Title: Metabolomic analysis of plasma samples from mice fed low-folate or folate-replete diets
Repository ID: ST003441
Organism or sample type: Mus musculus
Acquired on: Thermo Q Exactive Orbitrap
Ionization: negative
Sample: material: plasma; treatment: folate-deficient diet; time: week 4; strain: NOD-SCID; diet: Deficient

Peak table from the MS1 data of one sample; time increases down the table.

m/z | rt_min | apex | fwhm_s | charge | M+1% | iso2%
461.161 | 6.35 | 4.7e4 | 42 | - | - | -
203.158 | 6.35 | 4.4e4 | 18 | - | - | -
153.093 | 6.35 | 4.2e4 | 46 | - | - | -
206.838 | 6.35 | 4.0e4 | 11 | - | - | -
173.082 | 6.35 | 3.8e4 | 20 | - | - | -
306.770 | 6.35 | 3.4e4 | 6 | - | - | -
794.561 | 6.35 | 3.2e4 | 22 | - | - | -
157.077 | 6.35 | 3.2e4 | 16 | - | - | -
126.905 | 6.37 | 2.8e5 | 11 | - | - | -
215.838 | 6.37 | 2.6e5 | 13 | - | - | -
289.141 | 6.37 | 2.5e5 | 19 | - | - | -
226.802 | 6.37 | 1.5e5 | 9 | - | - | -
203.073 | 6.37 | 1.5e5 | 9 | - | - | -
223.009 | 6.37 | 1.1e5 | 12 | - | - | -
159.093 | 6.37 | 1.0e5 | 16 | - | - | -
153.055 | 6.37 | 9.1e4 | 14 | - | - | -
403.046 | 6.37 | 6.6e4 | 14 | - | - | -
315.735 | 6.37 | 5.8e4 | 12 | - | - | -
182.050 | 6.37 | 5.5e4 | 16 | - | - | -
216.969 | 6.37 | 5.4e4 | 16 | - | - | -
128.040 | 6.37 | 5.2e4 | 15 | - | - | -
313.737 | 6.37 | 4.6e4 | 12 | - | - | -
236.950 | 6.37 | 4.6e4 | 12 | - | - | -
218.046 | 6.37 | 3.8e4 | 11 | - | - | -
673.486 | 6.37 | 3.7e4 | 19 | - | - | -
221.183 | 6.37 | 3.6e4 | 27 | - | - | -
203.093 | 6.39 | 1.3e5 | 12 | - | - | -
374.117 | 6.39 | 1.1e5 | 16 | - | - | -
156.054 | 6.39 | 8.5e4 | 16 | - | - | -
253.020 | 6.39 | 7.9e4 | 16 | - | - | -
203.069 | 6.39 | 7.7e4 | 12 | - | - | -
862.560 | 6.39 | 5.4e4 | 28 | - | - | -
355.112 | 6.39 | 5.4e4 | 12 | - | - | -
349.008 | 6.39 | 5.1e4 | 12 | - | - | -
860.544 | 6.39 | 4.8e4 | 84 | - | - | -
199.001 | 6.39 | 4.5e4 | 154 | - | - | -
144.111 | 6.39 | 4.5e4 | 65 | - | - | -
370.083 | 6.39 | 4.2e4 | 7 | - | - | -
351.131 | 6.39 | 3.9e4 | 22 | - | - | -
884.544 | 6.39 | 3.6e4 | 40 | - | - | -
376.090 | 6.39 | 3.2e4 | 12 | - | - | -
887.566 | 6.41 | 3.4e5 | 38 | 1 | 31 | -
241.039 | 6.41 | 1.3e5 | 23 | - | - | -
194.906 | 6.41 | 1.1e5 | 42 | - | - | -
150.018 | 6.41 | 1.1e5 | 16 | - | - | -
339.124 | 6.41 | 8.5e4 | 15 | - | - | -
100.041 | 6.41 | 8.4e4 | 18 | - | - | -
960.653 | 6.41 | 7.9e4 | 15 | 1 | 75 | -
211.098 | 6.41 | 7.8e4 | 34 | - | - | -
303.998 | 6.41 | 7.2e4 | 16 | - | - | -
279.061 | 6.41 | 7.2e4 | 13 | - | - | -
833.524 | 6.41 | 7.1e4 | 33 | - | - | -
129.033 | 6.41 | 6.3e4 | 15 | - | - | -
98.398 | 6.41 | 5.6e4 | 15 | - | - | -
149.010 | 6.41 | 4.8e4 | 95 | - | - | -
176.057 | 6.41 | 4.7e4 | 16 | - | - | -
225.934 | 6.41 | 4.5e4 | 16 | - | - | -
396.867 | 6.41 | 4.2e4 | 25 | - | - | -
188.037 | 6.41 | 3.9e4 | 21 | - | - | -
411.129 | 6.41 | 3.9e4 | 12 | - | - | -
194.119 | 6.41 | 3.8e4 | 136 | - | - | -
909.555 | 6.41 | 3.7e4 | 42 | - | - | -
342.168 | 6.41 | 3.4e4 | 26 | - | - | -
213.187 | 6.41 | 3.4e4 | 77 | - | - | -
260.919 | 6.41 | 3.2e4 | 22 | - | - | -
322.010 | 6.43 | 2.6e5 | 27 | 1 | 18 | -
142.067 | 6.43 | 2.6e5 | 15 | - | - | -
407.174 | 6.43 | 2.1e5 | 12 | 1 | 18 | -
204.081 | 6.43 | 1.4e5 | 14 | - | - | -
379.979 | 6.43 | 1.2e5 | 14 | - | - | -
328.024 | 6.43 | 1.2e5 | 27 | - | - | -
320.063 | 6.43 | 1.0e5 | 15 | - | - | -
640.246 | 6.43 | 9.1e4 | 14 | 1 | 44 | -
655.230 | 6.43 | 8.9e4 | 11 | - | - | -
437.016 | 6.43 | 7.3e4 | 16 | - | - | -
303.001 | 6.43 | 7.1e4 | 19 | - | - | -
281.032 | 6.43 | 5.0e4 | 22 | - | - | -
337.899 | 6.43 | 4.2e4 | 25 | - | - | -
133.051 | 6.43 | 3.7e4 | 13 | - | - | -
224.093 | 6.43 | 3.7e4 | 32 | - | - | -
172.993 | 6.43 | 3.6e4 | 42 | - | - | -
784.591 | 6.43 | 3.4e4 | 22 | - | - | -
272.884 | 6.43 | 3.4e4 | 16 | - | - | -
354.108 | 6.45 | 3.4e5 | 13 | - | - | -
232.925 | 6.45 | 2.7e5 | 26 | - | - | -
238.109 | 6.45 | 2.1e5 | 149 | - | - | -
142.999 | 6.45 | 1.5e5 | 15 | - | - | -
445.130 | 6.45 | 1.2e5 | 13 | - | - | -
455.026 | 6.45 | 1.0e5 | 13 | - | - | -
858.530 | 6.45 | 9.1e4 | 52 | - | - | -
302.053 | 6.45 | 8.1e4 | 13 | - | - | -
138.860 | 6.45 | 7.2e4 | 45 | - | - | -
380.131 | 6.45 | 5.3e4 | 16 | - | - | -
335.903 | 6.45 | 5.3e4 | 25 | - | - | -
766.546 | 6.45 | 4.9e4 | 16 | - | - | -
308.015 | 6.45 | 4.1e4 | 15 | - | - | -
338.053 | 6.45 | 3.9e4 | 11 | - | - | -
440.874 | 6.45 | 3.4e4 | 16 | - | - | -
175.062 | 6.45 | 3.2e4 | 34 | - | - | -
140.987 | 6.47 | 2.1e5 | 9 | - | - | -
